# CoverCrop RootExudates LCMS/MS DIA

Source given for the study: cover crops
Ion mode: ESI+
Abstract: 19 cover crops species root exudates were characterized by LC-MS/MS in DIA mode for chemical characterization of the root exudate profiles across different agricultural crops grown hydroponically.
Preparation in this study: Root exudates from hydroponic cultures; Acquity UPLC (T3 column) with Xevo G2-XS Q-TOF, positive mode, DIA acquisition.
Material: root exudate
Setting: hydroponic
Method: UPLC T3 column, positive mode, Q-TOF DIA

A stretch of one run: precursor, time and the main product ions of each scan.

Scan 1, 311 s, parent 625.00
<peaks>
"91.0548","15"
"114.0923","38"
"123.0806","21"
"130.0652","14"
"149.0238","24"
"160.0766","35"
"171.0936","15"
"207.0664","32"
"210.1489","15"
"226.1597","21"
"238.1593","18"
"256.0995","23"
"257.1075","54"
"258.1122","14"
"284.1193","53"
"425.2149","29"
"463.3254","51"
"563.3773","31"
"576.4106","19"
"597.3461","100"
"598.3499","27"
"611.3260","45"
</peaks>

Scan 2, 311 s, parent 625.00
<peaks>
"91.0547","32"
"114.0920","80"
"123.0805","39"
"149.0242","52"
"160.0758","66"
"207.0663","67"
"210.1488","29"
"226.1586","43"
"228.1644","28"
"238.1585","45"
"256.1001","40"
"257.1072","88"
"279.0955","29"
"284.1190","63"
"425.2144","44"
"463.3258","83"
"563.3777","56"
"576.4104","37"
"597.3464","100"
"598.3494","29"
"604.4042","36"
"611.3242","69"
</peaks>

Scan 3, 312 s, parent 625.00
<peaks>
"91.0546","32"
"114.0921","100"
"115.0549","31"
"123.0810","46"
"149.0237","65"
"160.0761","73"
"175.1185","33"
"207.0656","82"
"226.1588","72"
"238.1591","64"
"257.1059","70"
"265.1079","33"
"284.1180","38"
"365.1949","31"
"383.1128","34"
"463.3264","51"
"563.3768","95"
"576.4093","52"
"597.3464","43"
"604.4028","46"
"604.9040","34"
"611.3251","56"
</peaks>

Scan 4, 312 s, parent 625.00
<peaks>
"91.0545","25"
"114.0916","79"
"115.0550","21"
"123.0810","29"
"149.0236","46"
"160.0760","48"
"175.1176","21"
"207.0656","57"
"212.1074","26"
"226.1593","54"
"238.1593","50"
"257.1078","35"
"265.1065","21"
"383.1120","23"
"464.3169","22"
"563.3774","100"
"564.3812","30"
"576.4103","40"
"590.4236","23"
"604.4040","41"
"604.9042","25"
"611.3259","24"
</peaks>

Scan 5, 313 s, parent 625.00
<peaks>
"91.0548","14"
"114.0921","55"
"115.0549","13"
"123.0814","19"
"149.0241","23"
"160.0766","29"
"175.1179","14"
"207.0666","34"
"212.1083","19"
"223.2180","13"
"226.1596","44"
"238.1599","30"
"257.1074","14"
"265.1075","15"
"277.1418","16"
"279.0965","13"
"331.2091","15"
"563.3777","100"
"564.3813","30"
"576.4107","23"
"604.4034","27"
"604.9078","21"
</peaks>

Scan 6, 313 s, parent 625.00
<peaks>
"91.0547","11"
"114.0917","36"
"115.0539","9"
"123.0811","11"
"130.0647","10"
"149.0237","18"
"160.0759","18"
"207.0656","24"
"212.1075","13"
"223.2168","12"
"224.2135","14"
"226.1591","34"
"228.1629","9"
"238.1592","20"
"277.1411","9"
"279.0953","10"
"331.2090","14"
"563.3776","100"
"564.3811","27"
"576.4094","14"
"604.4034","24"
"604.9049","14"
</peaks>

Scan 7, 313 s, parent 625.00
<peaks>
"91.0548","10"
"114.0918","39"
"123.0813","11"
"128.0647","9"
"149.0239","15"
"160.0765","17"
"175.1181","9"
"207.0661","22"
"223.2168","12"
"224.2132","22"
"226.1592","30"
"227.1714","11"
"228.1606","9"
"238.1592","15"
"331.2092","16"
"383.1135","9"
"450.2453","14"
"563.3777","100"
"564.3807","30"
"576.4099","17"
"604.4031","26"
"604.9055","15"
</peaks>

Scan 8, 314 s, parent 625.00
<peaks>
"91.0548","12"
"100.1127","10"
"114.0920","39"
"123.0815","13"
"149.0239","17"
"160.0758","19"
"207.0661","25"
"210.1477","13"
"223.2170","13"
"224.2131","31"
"226.1585","28"
"228.1620","11"
"238.1598","13"
"279.0961","10"
"279.1138","11"
"331.2086","23"
"450.2443","22"
"563.3782","100"
"564.3809","31"
"576.4088","22"
"604.4034","30"
"604.9058","19"
</peaks>

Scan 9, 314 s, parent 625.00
<peaks>
"91.0546","11"
"114.0920","31"
"123.0804","13"
"149.0243","12"
"160.0760","17"
"207.0668","22"
"210.1491","10"
"224.2132","29"
"226.1588","21"
"238.1591","13"
"263.0821","31"
"279.1116","17"
"280.1208","10"
"331.2095","20"
"413.1973","11"
"450.2439","28"
"450.7446","13"
"563.3781","100"
"564.3813","30"
"576.4099","20"
"604.4033","31"
"604.9050","19"
</peaks>

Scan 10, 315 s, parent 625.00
<peaks>
"114.0922","27"
"123.0812","11"
"149.0242","11"
"160.0766","17"
"205.0782","10"
"206.0837","15"
"207.0669","21"
"224.2125","16"
"226.1577","16"
"263.0821","78"
"264.0865","16"
"279.1132","14"
"291.0772","11"
"331.2093","17"
"400.1797","11"
"450.2433","37"
"450.7460","15"
"563.3781","100"
"564.3806","28"
"576.4092","12"
"604.4039","28"
"604.9055","17"
</peaks>

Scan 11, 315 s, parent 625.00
<peaks>
"114.0921","15"
"123.0814","6"
"133.0871","8"
"149.0239","7"
"160.0757","10"
"205.0777","10"
"206.0838","18"
"207.0681","13"
"226.1573","9"
"235.0889","6"
"237.1464","7"
"263.0822","100"
"264.0857","19"
"291.0780","14"
"331.2097","16"
"400.1818","6"
"450.2442","22"
"450.7456","8"
"563.3783","49"
"564.3823","15"
"604.4038","15"
"604.9056","11"
</peaks>

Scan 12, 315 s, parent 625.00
<peaks>
"114.0921","10"
"123.0809","4"
"149.0241","4"
"160.0760","7"
"180.0799","4"
"205.0771","9"
"206.0846","18"
"207.0658","7"
"207.0919","5"
"226.1576","5"
"235.0871","6"
"237.1472","6"
"238.1586","4"
"263.0823","100"
"264.0853","18"
"291.0772","15"
"331.2096","14"
"450.2440","8"
"563.3784","19"
"564.3811","5"
"604.4044","9"
"604.9058","5"
</peaks>

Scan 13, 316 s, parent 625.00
<peaks>
"114.0919","6"
"149.0240","3"
"160.0758","5"
"180.0802","4"
"205.0767","10"
"206.0839","19"
"207.0654","5"
"207.0864","9"
"226.1572","4"
"235.0872","6"
"237.1462","5"
"238.1584","3"
"263.0820","100"
"264.0851","18"
"290.2108","4"
"291.0771","15"
"308.2219","7"
"331.2094","13"
"450.2453","3"
"563.3788","8"
"604.4036","6"
"604.9048","4"
</peaks>

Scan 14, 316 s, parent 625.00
<peaks>
"114.0918","5"
"149.0236","3"
"160.0756","4"
"180.0810","4"
"205.0765","9"
"206.0842","19"
"207.0651","4"
"207.0776","3"
"207.0921","4"
"226.1566","3"
"235.0874","6"
"237.1469","5"
"263.0820","100"
"263.2463","3"
"264.0854","17"
"290.2121","9"
"291.0769","15"
"308.2224","15"
"309.2269","3"
"331.2095","13"
"604.4039","4"
"604.9058","3"
</peaks>

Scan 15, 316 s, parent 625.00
<peaks>
"114.0921","7"
"123.0809","4"
"149.0239","4"
"160.0753","5"
"180.0810","4"
"205.0768","9"
"206.0841","19"
"207.0648","4"
"207.0882","5"
"226.1565","5"
"235.0874","6"
"237.1466","4"
"263.0820","100"
"264.0855","18"
"290.2120","16"
"291.0770","15"
"291.2141","3"
"308.2224","28"
"309.2249","5"
"331.2095","17"
"415.1945","6"
"604.4045","5"
</peaks>

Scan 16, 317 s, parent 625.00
<peaks>
"114.0918","11"
"123.0803","5"
"149.0239","7"
"160.0759","8"
"205.0771","10"
"206.0838","18"
"207.0658","9"
"207.0804","6"
"226.1570","6"
"229.0480","5"
"235.0868","6"
"238.1587","6"
"263.0821","100"
"264.0854","17"
"290.2120","27"
"291.0766","15"
"308.2227","45"
"309.2257","9"
"331.2093","30"
"413.1970","5"
"415.1941","17"
"604.4040","7"
</peaks>

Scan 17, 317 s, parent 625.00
<peaks>
"114.0919","25"
"123.0804","11"
"149.0238","12"
"160.0762","16"
"205.0784","10"
"206.0842","20"
"207.0668","23"
"226.1584","11"
"238.1591","16"
"263.0822","100"
"264.0858","16"
"290.2122","37"
"291.0774","16"
"308.2230","62"
"309.2242","11"
"331.2095","75"
"332.2139","13"
"381.1868","12"
"413.1986","13"
"415.1945","46"
"563.3779","18"
"604.4035","12"
</peaks>

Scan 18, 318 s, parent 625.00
<peaks>
"91.0546","11"
"114.0920","29"
"123.0813","12"
"146.0606","14"
"149.0237","12"
"160.0760","17"
"207.0661","25"
"226.1588","12"
"229.0490","12"
"238.1594","26"
"251.1237","12"
"263.0821","47"
"263.1246","13"
"290.2123","19"
"308.2229","31"
"331.2096","100"
"332.2138","16"
"381.1843","18"
"413.1972","18"
"415.1943","44"
"563.3778","34"
"604.4033","12"
</peaks>

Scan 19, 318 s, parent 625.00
<peaks>
"91.0543","10"
"114.0918","30"
"146.0611","13"
"149.0238","11"
"160.0760","17"
"207.0656","22"
"226.1590","11"
"238.1590","24"
"251.1243","11"
"263.0820","18"
"263.1265","17"
"308.2235","11"
"331.2092","100"
"332.2134","16"
"349.1980","9"
"367.2081","14"
"381.1838","19"
"413.1968","14"
"415.1938","23"
"464.3096","10"
"563.3782","51"
"564.3820","16"
</peaks>

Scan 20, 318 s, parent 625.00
<peaks>
"114.0920","32"
"128.0567","12"
"146.0605","13"
"149.0237","11"
"160.0764","17"
"207.0669","23"
"238.1598","26"
"251.1243","11"
"263.0816","11"
"263.1257","18"
"292.2280","14"
"310.2379","11"
"331.2102","100"
"332.2138","16"
"367.2087","22"
"381.1841","19"
"413.1979","16"
"415.1959","11"
"464.3107","15"
"513.1375","12"
"563.3785","85"
"564.3813","26"
</peaks>

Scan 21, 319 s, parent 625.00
<peaks>
"114.0920","33"
"123.0810","12"
"146.0603","12"
"160.0762","18"
"207.0665","20"
"226.1592","13"
"238.1595","20"
"263.1264","20"
"292.2276","22"
"310.2381","15"
"331.2095","93"
"332.2142","16"
"367.2095","33"
"381.1841","13"
"413.1969","15"
"418.3045","12"
"464.3103","18"
"479.1536","12"
"481.2868","18"
"513.1373","11"
"563.3781","100"
"564.3817","30"
</peaks>

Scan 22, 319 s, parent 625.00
<peaks>
"114.0919","31"
"123.0809","11"
"130.0517","11"
"160.0761","17"
"207.0664","18"
"226.1596","17"
"238.1594","15"
"263.1263","17"
"292.2271","18"
"310.2379","13"
"331.2097","83"
"332.2144","15"
"367.2096","37"
"413.1966","14"
"451.2792","12"
"464.3093","15"
"472.2560","14"
"479.1546","12"
"481.2887","53"
"482.2923","12"
"563.3787","100"
"564.3823","29"
</peaks>

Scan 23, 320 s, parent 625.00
<peaks>
"91.0549","11"
"114.0916","32"
"123.0813","10"
"129.0673","12"
"130.0515","15"
"160.0761","16"
"207.0669","15"
"226.1595","26"
"238.1595","12"
"263.1272","17"
"292.2272","10"
"331.2099","82"
"332.2143","13"
"367.2091","26"
"413.1979","13"
"451.2786","16"
"464.3092","12"
"472.2558","19"
"481.2883","92"
"482.2918","22"
"563.3785","100"
"564.3813","31"
</peaks>

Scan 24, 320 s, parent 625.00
<peaks>
"91.0546","8"
"114.0920","23"
"129.0669","11"
"130.0527","15"
"147.0776","8"
"160.0765","12"
"207.0664","9"
"226.1591","19"
"263.1266","9"
"331.2095","53"
"332.2126","8"
"367.2093","11"
"413.1965","8"
"451.2791","12"
"464.3103","8"
"469.2431","9"
"472.2560","20"
"472.7589","8"
"481.2888","100"
"482.2925","23"
"563.3785","65"
"564.3815","19"
</peaks>

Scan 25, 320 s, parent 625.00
<peaks>
"114.0918","14"
"129.0663","10"
"130.0516","15"
"147.0769","8"
"160.0765","8"
"207.0662","5"
"226.1589","12"
"263.1268","7"
"277.2174","7"
"331.2098","29"
"413.1974","6"
"451.2785","7"
"463.2781","6"
"464.2648","6"
"469.2434","8"
"472.2557","16"
"472.7589","7"
"481.2886","100"
"482.2920","25"
"497.2594","6"
"563.3779","36"
"564.3812","10"
</peaks>

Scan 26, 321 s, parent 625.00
<peaks>
"114.0918","10"
"129.0664","10"
"130.0515","14"
"147.0766","7"
"160.0767","7"
"207.0661","5"
"226.1591","7"
"263.1268","6"
"277.2172","6"
"331.2094","18"
"363.1866","5"
"463.2779","5"
"464.2651","6"
"469.2430","6"
"472.2568","14"
"472.7582","6"
"481.2886","100"
"482.2919","24"
"497.2582","6"
"499.1591","5"
"563.3777","21"
"564.3812","6"
</peaks>

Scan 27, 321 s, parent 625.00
<peaks>
"114.0922","12"
"129.0663","10"
"130.0515","14"
"147.0774","8"
"160.0765","8"
"207.0659","6"
"226.1598","7"
"238.1602","6"
"263.1258","7"
"277.2173","6"
"331.2096","17"
"363.1871","6"
"413.1973","6"
"463.2771","6"
"464.2652","6"
"472.2577","10"
"481.2888","100"
"482.2919","23"
"497.2604","6"
"499.1589","5"
"563.3787","20"
"564.3812","6"
</peaks>

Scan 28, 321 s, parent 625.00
<peaks>
"91.0543","9"
"105.0698","8"
"114.0920","19"
"117.0588","15"
"123.0808","8"
"129.0664","11"
"130.0503","13"
"135.0812","8"
"147.0770","9"
"160.0760","12"
"207.0664","11"
"226.1587","10"
"238.1590","12"
"263.1257","10"
"331.2090","24"
"413.1960","10"
"472.2562","9"
"481.2883","100"
"482.2919","25"
"563.3779","38"
"564.3817","12"
"576.4087","10"
</peaks>

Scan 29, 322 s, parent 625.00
<peaks>
"89.0387","18"
"91.0543","22"
"104.0495","18"
"114.0921","36"
"116.0505","25"
"117.0587","54"
"130.0523","17"
"160.0762","29"
"177.0506","17"
"207.0666","19"
"226.1591","22"
"238.1595","27"
"240.1745","17"
"263.1276","17"
"331.2088","35"
"373.1381","23"
"413.1971","21"
"481.2887","100"
"482.2913","22"
"563.3783","98"
"564.3798","26"
"576.4094","30"
</peaks>

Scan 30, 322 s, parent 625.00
<peaks>
"89.0392","31"
"90.0461","17"
"91.0541","25"
"104.0499","35"
"105.0630","27"
"114.0918","37"
"116.0503","40"
"117.0580","83"
"123.0807","18"
"132.0446","17"
"160.0755","29"
"177.0495","25"
"207.0662","21"
"226.1586","28"
"238.1594","26"
"331.2092","21"
"373.1374","36"
"413.1977","23"
"481.2881","43"
"563.3779","100"
"564.3813","29"
"576.4091","37"
</peaks>
